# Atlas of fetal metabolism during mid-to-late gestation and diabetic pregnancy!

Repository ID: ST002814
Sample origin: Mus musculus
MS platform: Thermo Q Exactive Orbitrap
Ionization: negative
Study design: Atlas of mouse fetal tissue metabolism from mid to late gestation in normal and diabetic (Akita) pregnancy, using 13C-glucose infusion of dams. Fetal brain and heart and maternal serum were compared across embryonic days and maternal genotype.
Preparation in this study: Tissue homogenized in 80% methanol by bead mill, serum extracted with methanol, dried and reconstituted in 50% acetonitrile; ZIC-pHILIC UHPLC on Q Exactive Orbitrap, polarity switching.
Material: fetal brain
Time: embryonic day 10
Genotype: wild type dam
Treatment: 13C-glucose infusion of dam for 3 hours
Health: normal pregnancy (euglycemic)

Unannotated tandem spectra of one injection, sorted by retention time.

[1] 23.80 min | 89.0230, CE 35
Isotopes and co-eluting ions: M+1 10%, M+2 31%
strong (>30%): 89.023
medium (5-30%): 73.010 59.012

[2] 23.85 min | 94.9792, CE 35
strong (>30%): 94.979 76.969

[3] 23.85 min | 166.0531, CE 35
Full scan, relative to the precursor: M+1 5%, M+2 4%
strong (>30%): 166.053 79.956
medium (5-30%): 68.994
weak (<5%): 122.966 122.031 80.964

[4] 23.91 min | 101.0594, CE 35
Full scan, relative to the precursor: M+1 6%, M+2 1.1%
strong (>30%): 59.023 59.013 57.033
medium (5-30%): 59.049

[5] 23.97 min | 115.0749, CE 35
strong (>30%): 115.075 71.012
medium (5-30%): 71.049 68.994
weak (<5%): 55.890

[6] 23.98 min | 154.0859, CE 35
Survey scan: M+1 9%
strong (>30%): 154.086
medium (5-30%): 109.580 83.180 74.919 72.237 69.521 68.340 59.763

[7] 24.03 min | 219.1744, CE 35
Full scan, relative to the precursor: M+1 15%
strong (>30%): 219.174
weak (<5%): 219.259 219.217 219.116 219.079

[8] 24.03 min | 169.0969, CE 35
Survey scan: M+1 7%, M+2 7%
strong (>30%): 169.097
medium (5-30%): 125.096 71.012
weak (<5%): 148.190 126.090 115.008 109.850

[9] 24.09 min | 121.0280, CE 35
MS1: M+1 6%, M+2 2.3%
strong (>30%): 121.028 94.991 93.033
medium (5-30%): 100.980 75.962

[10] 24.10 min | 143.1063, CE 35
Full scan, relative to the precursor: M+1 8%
strong (>30%): 143.106
medium (5-30%): 133.053 115.134 99.080 99.044 78.999 61.041

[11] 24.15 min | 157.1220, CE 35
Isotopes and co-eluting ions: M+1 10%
strong (>30%): 157.122
medium (5-30%): 113.059
weak (<5%): 90.970 78.953

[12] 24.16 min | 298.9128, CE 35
strong (>30%): 280.903
medium (5-30%): 298.914 232.924 214.913
weak (<5%): 280.879 253.735 147.088 72.924

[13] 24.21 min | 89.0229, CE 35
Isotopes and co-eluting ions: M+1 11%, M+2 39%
strong (>30%): 89.023
weak (<5%): 76.992 73.010 71.012

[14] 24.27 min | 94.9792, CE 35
strong (>30%): 94.979 76.969

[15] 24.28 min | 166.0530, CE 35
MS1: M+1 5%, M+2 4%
strong (>30%): 166.053 79.956
medium (5-30%): 68.994
weak (<5%): 122.966 80.964

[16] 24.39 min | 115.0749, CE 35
strong (>30%): 115.075 71.012
medium (5-30%): 90.984 71.049 68.994 59.012

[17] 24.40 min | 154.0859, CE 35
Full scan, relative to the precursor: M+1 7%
strong (>30%): 154.086
medium (5-30%): 127.075 67.411
weak (<5%): 56.723 52.940

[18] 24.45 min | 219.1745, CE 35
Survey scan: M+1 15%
strong (>30%): 219.175
weak (<5%): 219.259 219.139 219.131 219.116 219.078

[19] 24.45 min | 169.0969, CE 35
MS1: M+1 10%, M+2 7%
strong (>30%): 169.097
medium (5-30%): 71.012
weak (<5%): 125.095 112.009 71.062 66.976

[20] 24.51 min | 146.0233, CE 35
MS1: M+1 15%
strong (>30%): 91.241 90.668 80.276 80.270 60.117 55.741

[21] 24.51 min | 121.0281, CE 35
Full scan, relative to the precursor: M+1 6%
strong (>30%): 121.028 93.033
medium (5-30%): 109.941 94.992 79.956 58.063

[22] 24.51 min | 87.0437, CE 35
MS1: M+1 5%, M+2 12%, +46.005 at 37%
strong (>30%): 87.044
weak (<5%): 73.691 60.330 58.857 57.657 56.815 55.945 53.613

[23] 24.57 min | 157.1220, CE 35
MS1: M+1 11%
strong (>30%): 157.122
medium (5-30%): 113.059
weak (<5%): 139.824 104.883 69.021

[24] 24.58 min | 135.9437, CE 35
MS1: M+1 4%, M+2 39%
strong (>30%): 135.944 109.941

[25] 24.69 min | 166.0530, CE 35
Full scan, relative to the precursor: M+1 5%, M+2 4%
strong (>30%): 166.053 79.956
medium (5-30%): 68.994
weak (<5%): 122.966 80.964

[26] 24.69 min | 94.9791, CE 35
strong (>30%): 94.979 76.969

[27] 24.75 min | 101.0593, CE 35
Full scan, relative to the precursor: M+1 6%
strong (>30%): 59.024 59.012 57.033
medium (5-30%): 90.119 90.075 83.981 60.008

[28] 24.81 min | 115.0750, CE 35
strong (>30%): 115.075 71.012
medium (5-30%): 108.920 71.049 68.994 65.085

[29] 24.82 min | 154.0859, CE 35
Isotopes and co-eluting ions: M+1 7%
strong (>30%): 154.086
medium (5-30%): 127.075 85.028
weak (<5%): 114.838

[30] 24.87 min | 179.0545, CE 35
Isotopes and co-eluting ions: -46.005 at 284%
strong (>30%): 179.054 161.044 158.987 136.800 103.679 91.464 86.237 64.409 55.784

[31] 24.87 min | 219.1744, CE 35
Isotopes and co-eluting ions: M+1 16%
strong (>30%): 219.175
weak (<5%): 219.256 219.219 219.140 219.115 219.081

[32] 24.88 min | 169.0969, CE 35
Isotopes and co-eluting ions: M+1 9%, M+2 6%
strong (>30%): 169.097
medium (5-30%): 125.096
weak (<5%): 74.072 71.012

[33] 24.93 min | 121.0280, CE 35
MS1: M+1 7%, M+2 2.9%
strong (>30%): 121.028 93.033
medium (5-30%): 94.992 94.028 61.090
weak (<5%): 69.043

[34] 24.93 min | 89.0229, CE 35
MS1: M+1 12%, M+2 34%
strong (>30%): 89.023
medium (5-30%): 73.010 71.012
weak (<5%): 71.016 66.051 58.989

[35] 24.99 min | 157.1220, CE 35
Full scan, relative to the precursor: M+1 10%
strong (>30%): 157.122
medium (5-30%): 113.059
weak (<5%): 140.998 90.970 77.105 65.915

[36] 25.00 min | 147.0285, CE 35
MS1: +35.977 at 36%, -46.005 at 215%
strong (>30%): 147.028 96.972 63.001

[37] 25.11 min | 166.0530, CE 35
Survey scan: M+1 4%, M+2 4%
strong (>30%): 166.053 79.956
medium (5-30%): 68.994
weak (<5%): 122.966 80.964

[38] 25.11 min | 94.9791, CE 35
strong (>30%): 94.979 76.969

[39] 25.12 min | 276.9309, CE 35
strong (>30%): 276.931
medium (5-30%): 258.920 240.909
weak (<5%): 214.912 173.180 171.823 141.185 118.118 59.965

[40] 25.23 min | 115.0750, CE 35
strong (>30%): 115.075 71.012
medium (5-30%): 90.051 71.049 68.994
weak (<5%): 85.070

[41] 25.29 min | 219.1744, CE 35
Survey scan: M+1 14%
strong (>30%): 219.175
weak (<5%): 219.271 219.247 219.220 219.139 219.115 219.091

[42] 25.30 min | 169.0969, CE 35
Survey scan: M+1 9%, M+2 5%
strong (>30%): 169.097
medium (5-30%): 71.012
weak (<5%): 125.096 82.028 66.033

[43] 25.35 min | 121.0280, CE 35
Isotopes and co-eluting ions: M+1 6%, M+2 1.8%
strong (>30%): 121.028 93.033
medium (5-30%): 102.982 94.992 79.956
weak (<5%): 59.000 58.895

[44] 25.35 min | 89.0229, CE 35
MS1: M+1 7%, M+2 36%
strong (>30%): 89.023
medium (5-30%): 73.010
weak (<5%): 59.013

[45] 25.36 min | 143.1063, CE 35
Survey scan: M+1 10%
strong (>30%): 143.107
medium (5-30%): 99.044 78.999 65.925

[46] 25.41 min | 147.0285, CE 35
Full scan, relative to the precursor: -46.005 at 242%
strong (>30%): 110.970 85.028 58.048 57.948

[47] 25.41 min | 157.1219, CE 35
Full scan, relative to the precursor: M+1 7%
strong (>30%): 157.122
medium (5-30%): 113.059
weak (<5%): 113.096 90.970 71.075

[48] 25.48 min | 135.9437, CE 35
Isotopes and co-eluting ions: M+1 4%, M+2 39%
strong (>30%): 135.944 109.941
weak (<5%): 109.975 109.910

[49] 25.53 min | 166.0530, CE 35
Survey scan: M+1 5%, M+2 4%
strong (>30%): 166.053 79.956
medium (5-30%): 68.994
weak (<5%): 122.966 80.964

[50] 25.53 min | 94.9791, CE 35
strong (>30%): 94.979 76.969

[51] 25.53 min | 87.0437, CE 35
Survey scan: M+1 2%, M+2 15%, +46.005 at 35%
strong (>30%): 87.044
weak (<5%): 62.238

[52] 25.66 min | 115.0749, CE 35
strong (>30%): 115.075 71.012
medium (5-30%): 100.982 97.923 79.078 71.049

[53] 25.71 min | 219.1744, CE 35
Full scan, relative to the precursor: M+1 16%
strong (>30%): 219.175
weak (<5%): 219.259 219.219 219.140 219.116 219.079

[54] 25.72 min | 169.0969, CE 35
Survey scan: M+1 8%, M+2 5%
strong (>30%): 169.097
medium (5-30%): 71.012
weak (<5%): 149.096 142.123 140.070 125.096 123.091 88.929 65.080 64.075

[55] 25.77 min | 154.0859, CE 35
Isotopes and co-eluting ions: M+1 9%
strong (>30%): 154.086
medium (5-30%): 140.298 127.025 120.598 107.528 94.700 71.291 64.611 62.458

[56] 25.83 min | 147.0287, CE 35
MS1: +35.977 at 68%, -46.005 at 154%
strong (>30%): 147.028 64.090 62.885

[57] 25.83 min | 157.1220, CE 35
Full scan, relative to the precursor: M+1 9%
strong (>30%): 157.122
medium (5-30%): 113.059 90.970
weak (<5%): 137.975 124.091 119.859 116.158

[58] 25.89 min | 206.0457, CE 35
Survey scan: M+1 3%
strong (>30%): 166.053
medium (5-30%): 79.956

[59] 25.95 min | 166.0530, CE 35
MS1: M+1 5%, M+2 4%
strong (>30%): 166.053 79.956
medium (5-30%): 68.994
weak (<5%): 122.966 80.964

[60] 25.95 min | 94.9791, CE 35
strong (>30%): 94.979 76.969

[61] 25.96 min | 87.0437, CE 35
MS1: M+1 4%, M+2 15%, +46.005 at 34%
strong (>30%): 87.044
weak (<5%): 84.279 61.594

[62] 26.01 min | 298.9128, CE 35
strong (>30%): 280.902
medium (5-30%): 298.913 259.105 232.924 214.914
weak (<5%): 206.080 139.023 130.044 83.070 57.013

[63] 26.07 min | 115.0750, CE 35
strong (>30%): 115.075 71.012
medium (5-30%): 111.130 100.894 71.049 68.994 68.940 59.013
weak (<5%): 61.015

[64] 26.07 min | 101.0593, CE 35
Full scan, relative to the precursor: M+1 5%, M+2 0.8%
strong (>30%): 60.008 59.012 57.033
medium (5-30%): 51.991

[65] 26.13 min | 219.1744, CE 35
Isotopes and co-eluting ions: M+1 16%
strong (>30%): 219.174
weak (<5%): 219.259 219.220 219.140 219.114

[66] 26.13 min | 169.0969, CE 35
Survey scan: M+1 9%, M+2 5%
strong (>30%): 169.097
medium (5-30%): 125.096 71.012
weak (<5%): 134.116 68.013 55.892

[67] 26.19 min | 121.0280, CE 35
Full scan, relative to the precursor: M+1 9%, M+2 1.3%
strong (>30%): 121.028 93.033
medium (5-30%): 94.992 79.956 61.975

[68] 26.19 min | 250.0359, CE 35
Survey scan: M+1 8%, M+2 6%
strong (>30%): 166.053
weak (<5%): 165.999 79.956

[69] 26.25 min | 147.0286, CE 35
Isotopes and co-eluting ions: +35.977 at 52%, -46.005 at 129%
strong (>30%): 147.028 142.162 115.138 75.972 66.889 61.987

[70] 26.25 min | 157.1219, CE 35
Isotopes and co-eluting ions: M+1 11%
strong (>30%): 157.122
medium (5-30%): 113.059 90.970

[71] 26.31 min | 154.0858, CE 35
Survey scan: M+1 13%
strong (>30%): 154.086
medium (5-30%): 127.025 85.003 72.101

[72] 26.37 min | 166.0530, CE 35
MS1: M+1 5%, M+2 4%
strong (>30%): 166.053 79.956
medium (5-30%): 68.994
weak (<5%): 122.966 80.964

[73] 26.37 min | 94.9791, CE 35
strong (>30%): 94.979 76.969

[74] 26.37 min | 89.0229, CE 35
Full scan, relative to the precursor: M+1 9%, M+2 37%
strong (>30%): 89.023
medium (5-30%): 73.010
weak (<5%): 87.006

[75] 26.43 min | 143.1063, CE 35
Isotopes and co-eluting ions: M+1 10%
strong (>30%): 143.106
medium (5-30%): 99.080 99.044 78.998 71.099

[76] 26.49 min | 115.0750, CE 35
strong (>30%): 115.075 71.012
medium (5-30%): 85.086 76.028 71.049 68.994

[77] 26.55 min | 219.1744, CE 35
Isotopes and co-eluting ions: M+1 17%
strong (>30%): 219.175
weak (<5%): 219.269 219.139 219.115 219.090

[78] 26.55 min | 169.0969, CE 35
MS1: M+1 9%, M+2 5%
strong (>30%): 169.097
medium (5-30%): 71.012
weak (<5%): 134.114 125.096 82.028 66.033

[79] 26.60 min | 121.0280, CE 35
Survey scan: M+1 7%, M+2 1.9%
strong (>30%): 121.028 93.033
medium (5-30%): 112.060 94.992 76.010

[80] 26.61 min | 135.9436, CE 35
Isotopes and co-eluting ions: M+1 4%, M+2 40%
strong (>30%): 135.944 109.941
weak (<5%): 125.987 80.964

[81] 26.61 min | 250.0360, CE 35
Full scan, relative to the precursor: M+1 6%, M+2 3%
strong (>30%): 166.053
weak (<5%): 166.032 79.956

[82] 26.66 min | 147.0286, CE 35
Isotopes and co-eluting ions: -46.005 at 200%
strong (>30%): 147.028 109.172 82.340 73.738 68.994 56.766

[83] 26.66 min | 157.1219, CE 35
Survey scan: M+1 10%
strong (>30%): 157.122
medium (5-30%): 113.060 90.970
weak (<5%): 114.973 99.041 77.041

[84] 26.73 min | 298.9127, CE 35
strong (>30%): 280.902
medium (5-30%): 298.913 259.105 232.924 214.913
weak (<5%): 167.070 59.949

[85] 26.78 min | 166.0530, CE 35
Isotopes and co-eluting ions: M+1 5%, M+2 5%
strong (>30%): 166.053 79.956
medium (5-30%): 68.994
weak (<5%): 122.966 80.964

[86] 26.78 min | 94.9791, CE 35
strong (>30%): 94.979 76.969

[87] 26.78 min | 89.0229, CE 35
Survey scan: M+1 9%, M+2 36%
strong (>30%): 89.023
medium (5-30%): 59.013
weak (<5%): 73.010 66.019

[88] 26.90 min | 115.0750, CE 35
strong (>30%): 115.075 71.012
medium (5-30%): 71.049 68.994

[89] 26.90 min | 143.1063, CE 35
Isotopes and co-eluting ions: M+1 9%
strong (>30%): 143.106
medium (5-30%): 140.930 100.075 99.044 56.929

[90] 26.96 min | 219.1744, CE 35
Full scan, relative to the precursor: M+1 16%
strong (>30%): 219.175
weak (<5%): 219.253 219.113 219.084

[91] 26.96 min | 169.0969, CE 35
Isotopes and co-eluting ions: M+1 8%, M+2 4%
strong (>30%): 169.097
medium (5-30%): 71.012
weak (<5%): 140.071 138.858 125.096 98.904 66.033 58.029

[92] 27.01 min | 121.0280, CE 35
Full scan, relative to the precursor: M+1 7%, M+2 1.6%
strong (>30%): 121.028 93.033
medium (5-30%): 112.919 94.992 93.013 91.100 88.055 79.956

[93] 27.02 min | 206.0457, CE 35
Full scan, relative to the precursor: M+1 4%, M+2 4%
strong (>30%): 166.053
medium (5-30%): 79.956

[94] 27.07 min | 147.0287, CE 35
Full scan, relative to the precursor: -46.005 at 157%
strong (>30%): 105.063 92.668 64.644 63.417 62.305 56.703 51.189 50.154

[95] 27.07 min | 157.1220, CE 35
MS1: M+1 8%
strong (>30%): 157.122
medium (5-30%): 113.059 90.970

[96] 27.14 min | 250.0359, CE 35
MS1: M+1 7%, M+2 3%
strong (>30%): 166.053
weak (<5%): 166.074 79.956

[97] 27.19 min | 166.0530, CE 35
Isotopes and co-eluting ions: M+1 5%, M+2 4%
strong (>30%): 166.053 79.956
weak (<5%): 140.976 122.966 80.964 68.994

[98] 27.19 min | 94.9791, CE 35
strong (>30%): 94.979 76.969

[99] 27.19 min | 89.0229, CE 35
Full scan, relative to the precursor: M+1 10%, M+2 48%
strong (>30%): 89.023
medium (5-30%): 73.010
weak (<5%): 84.397 55.885 52.217

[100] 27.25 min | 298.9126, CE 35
strong (>30%): 280.902
medium (5-30%): 298.914 280.933 259.105 232.924 214.913 166.053
weak (<5%): 90.972 55.917 50.066
